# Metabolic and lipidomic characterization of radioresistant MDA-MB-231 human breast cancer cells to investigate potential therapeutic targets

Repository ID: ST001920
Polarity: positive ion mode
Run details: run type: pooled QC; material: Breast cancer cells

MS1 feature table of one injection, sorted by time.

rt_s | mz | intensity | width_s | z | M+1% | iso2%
33 | 1041.7 | 1.7e4 | 4 | - | - | -
33 | 1044.8 | 1.6e4 | 3 | - | - | -
33 | 590.8 | 1.6e4 | 4 | - | - | -
33 | 896.5 | 2.2e4 | 4 | 1 | 46 | -
33 | 703.5 | 2.2e4 | 11 | - | - | -
33 | 611.9 | 2.6e4 | 9 | - | - | -
33 | 1042.6 | 1.8e4 | 9 | - | - | -
33 | 724.3 | 1.7e4 | 3 | - | - | -
33 | 685.3 | 1.7e4 | 7 | - | - | -
33 | 1168.6 | 1.6e4 | 4 | - | - | -
33 | 902.5 | 1.6e4 | 2 | - | - | -
33 | 638.7 | 1.6e4 | 2 | - | - | -
33 | 631.0 | 1.6e4 | 3 | - | - | -
33 | 762.3 | 2.6e4 | 2 | - | - | -
33 | 986.3 | 2.4e4 | 12 | - | - | -
33 | 789.8 | 2.4e4 | 4 | - | - | -
33 | 611.7 | 2.3e4 | 7 | 1 | 56 | -
33 | 783.7 | 2.1e4 | 10 | - | - | -
33 | 744.8 | 1.8e4 | 1 | - | - | -
34 | 834.2 | 2.3e4 | 16 | 1 | 66 | -
34 | 735.5 | 2.1e4 | 5 | 1 | 60 | -
34 | 1072.5 | 1.7e4 | 4 | - | - | -
34 | 606.7 | 1.6e4 | 15 | - | - | -
34 | 520.5 | 1.6e4 | 1 | - | - | -
34 | 1008.6 | 2.4e4 | 4 | - | - | -
34 | 594.0 | 1.9e4 | 1 | - | - | -
34 | 1034.0 | 1.9e4 | 1 | - | - | -
34 | 687.1 | 1.8e4 | 8 | - | - | -
34 | 624.3 | 1.7e4 | 4 | - | - | -
34 | 777.6 | 1.6e4 | 12 | - | - | -
34 | 734.8 | 2.4e4 | 2 | - | - | -
34 | 718.1 | 1.8e4 | 1 | - | - | -
34 | 1041.9 | 1.6e4 | 2 | - | - | -
34 | 1056.4 | 1.6e4 | 4 | - | - | -
34 | 1036.4 | 3.2e4 | 1 | - | - | -
34 | 816.8 | 3.1e4 | 13 | - | - | -
34 | 595.6 | 2.3e4 | 9 | - | - | -
34 | 811.2 | 2.1e4 | 6 | - | - | -
34 | 719.4 | 1.8e4 | 3 | - | - | -
34 | 616.1 | 1.7e4 | 5 | - | - | -
34 | 591.2 | 1.7e4 | 3 | - | - | -
34 | 595.8 | 2.4e4 | 5 | - | - | -
34 | 626.7 | 2.2e4 | 8 | - | - | -
34 | 987.4 | 2.1e4 | 1 | - | - | -
34 | 776.3 | 2.0e4 | 22 | - | - | -
34 | 615.0 | 1.9e4 | 8 | - | - | -
34 | 769.4 | 1.9e4 | 8 | - | - | -
34 | 750.2 | 1.7e4 | 7 | - | - | -
34 | 611.6 | 1.7e4 | 1 | - | - | -
34 | 1036.4 | 2.6e4 | 10 | - | - | -
34 | 746.7 | 2.4e4 | 1 | - | - | -
34 | 766.4 | 2.0e4 | 9 | - | - | -
34 | 795.7 | 2.0e4 | 10 | - | - | -
34 | 894.2 | 1.9e4 | 1 | - | - | -
34 | 1020.8 | 1.6e4 | 1 | - | - | -
34 | 785.5 | 3.2e4 | 6 | - | - | -
34 | 782.5 | 2.6e4 | 6 | - | - | -
34 | 615.0 | 2.0e4 | 8 | - | - | -
34 | 1034.0 | 2.0e4 | 4 | - | - | -
34 | 773.1 | 1.8e4 | 21 | - | - | -
34 | 607.9 | 2.2e4 | 10 | - | - | -
34 | 1008.2 | 1.7e4 | 5 | - | - | -
34 | 749.1 | 1.7e4 | 1 | - | - | -
34 | 590.4 | 1.6e4 | 3 | - | - | -
34 | 1071.6 | 1.6e4 | 5 | - | - | -
35 | 815.4 | 2.9e4 | 4 | - | - | -
35 | 1168.3 | 2.2e4 | 2 | - | - | -
35 | 795.9 | 2.2e4 | 3 | - | - | -
35 | 784.2 | 1.9e4 | 3 | - | - | -
35 | 772.4 | 1.8e4 | 9 | - | - | -
35 | 835.6 | 1.6e4 | 8 | - | - | -
35 | 720.1 | 2.5e4 | 2 | - | - | -
35 | 704.5 | 2.3e4 | 9 | - | - | -
35 | 623.5 | 2.1e4 | 7 | - | - | -
35 | 626.3 | 2.0e4 | 10 | - | - | -
35 | 896.9 | 1.8e4 | 2 | - | - | -
35 | 1039.9 | 1.6e4 | 13 | - | - | -
35 | 610.2 | 3.0e4 | 3 | - | - | -
35 | 808.4 | 2.4e4 | 7 | - | - | -
35 | 1008.8 | 1.7e4 | 2 | - | - | -
35 | 578.5 | 3.4e4 | 8 | - | - | -
35 | 733.7 | 3.2e4 | 2 | - | - | -
35 | 1036.9 | 2.8e4 | 3 | - | - | -
35 | 820.7 | 2.7e4 | 10 | - | - | -
35 | 592.5 | 2.6e4 | 5 | - | - | -
35 | 598.4 | 2.2e4 | 7 | - | - | -
35 | 508.6 | 2.2e4 | 11 | 1 | 54 | -
35 | 1039.3 | 2.1e4 | 9 | 1 | 80 | -
35 | 748.7 | 2.0e4 | 3 | - | - | -
35 | 1070.4 | 1.7e4 | 4 | - | - | -
35 | 746.5 | 3.1e4 | 8 | - | - | -
35 | 718.4 | 2.5e4 | 8 | - | - | -
35 | 532.3 | 2.4e4 | 2 | - | - | -
35 | 823.1 | 2.3e4 | 7 | - | - | -
35 | 834.6 | 1.9e4 | 14 | - | - | -
35 | 591.9 | 1.9e4 | 8 | - | - | -
35 | 777.3 | 1.8e4 | 3 | - | - | -
35 | 704.7 | 1.8e4 | 2 | - | - | -
35 | 734.2 | 1.7e4 | 1 | - | - | -
35 | 756.6 | 1.7e4 | 1 | - | - | -
